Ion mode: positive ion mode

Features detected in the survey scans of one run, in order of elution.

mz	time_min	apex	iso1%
182.968	12.27	3.2e1	-
261.227	12.27	2.4e1	-
336.266	12.27	1.8e1	-
415.229	12.28	5.5e1	-
455.219	12.28	2.7e1	-
130.968	12.29	2.0e1	-
223.994	12.29	1.9e1	-
128.950	12.32	1.9e1	-
455.214	12.33	2.7e1	-
184.991	12.35	4.6e1	-
140.996	12.35	2.5e1	-
182.968	12.36	2.7e1	-
141.986	12.36	2.5e1	-
336.264	12.36	2.2e1	-
703.383	12.36	2.1e1	-
141.959	12.38	3.1e1	-
529.260	12.38	2.1e1	-
112.519	12.38	1.8e1	-
223.991	12.40	1.9e1	-
335.261	12.41	8.5e1	-
113.015	12.43	2.1e1	-
336.269	12.43	1.7e1	-
112.517	12.45	2.0e1	-
143.963	12.46	3.3e1	-
433.235	12.46	3.2e1	-
145.957	12.46	1.6e1	-
340.358	12.46	1.5e1	-
539.329	12.50	3.7e1	-
433.244	12.51	3.0e1	-
355.286	12.51	2.1e1	-
128.954	12.51	2.1e1	-
544.339	12.52	3.6e1	-
182.970	12.52	3.2e1	-
101.074	12.52	1.7e1	-
412.212	12.53	1.7e1	-
182.966	12.56	2.6e1	-
301.145	12.57	3.2e1	-
149.026	12.60	4.3e1	-
433.235	12.60	2.4e1	-
112.516	12.60	2.0e1	-
165.987	12.61	1.9e1	-
115.966	12.63	3.5e1	-
141.961	12.63	3.4e1	-
143.966	12.63	3.0e1	-
140.995	12.63	3.3e1	-
223.992	12.65	1.7e1	-
241.889	12.66	2.1e1	-
156.989	12.66	1.8e1	-
184.987	12.71	5.4e1	-
433.233	12.73	2.3e1	-
473.349	12.73	1.7e1	-
137.969	12.73	1.6e1	-
588.371	12.74	3.6e1	-
143.957	12.74	2.9e1	-
622.381	12.74	3.4e1	-
415.228	12.74	1.6e1	-
182.969	12.75	3.5e1	-
158.965	12.76	3.9e1	-
165.985	12.76	2.1e1	-
141.958	12.77	3.2e1	-
340.357	12.77	2.5e1	-
144.992	12.78	1.9e1	-
115.966	12.79	2.8e1	-
241.886	12.81	2.7e1	-
340.369	12.81	2.7e1	-
223.991	12.81	2.4e1	-
113.964	12.83	3.8e1	-
243.884	12.83	1.7e1	-
143.963	12.84	3.6e1	-
812.472	12.84	1.9e1	-
338.282	12.85	5.8e1	-
128.953	12.85	1.6e1	-
113.968	12.86	3.1e1	-
471.255	12.86	2.9e1	-
182.966	12.88	2.7e1	-
529.260	12.88	2.2e1	-
335.259	12.89	4.6e1	33
548.382	12.89	1.9e1	-
492.276	12.89	1.8e1	-
165.991	12.90	2.3e1	-
241.892	12.90	1.9e1	-
302.982	12.90	1.6e1	-
473.270	12.91	5.0e1	-
565.208	12.91	4.6e1	-
1017.568	12.91	2.0e1	-
562.207	12.92	2.4e1	-
269.173	12.92	1.7e1	-
563.201	12.93	3.2e1	-
562.197	12.93	2.5e1	-
300.985	12.93	1.6e1	-
491.278	12.94	7.2e1	-
184.985	12.94	4.4e1	-
812.460	12.94	2.3e1	-
473.154	12.94	2.1e1	-
471.132	12.94	1.9e1	-
567.212	12.95	1.9e1	-
546.319	12.96	6.0e1	-
339.283	12.96	2.8e1	-
580.326	12.96	2.6e1	-
243.884	12.96	2.6e1	-
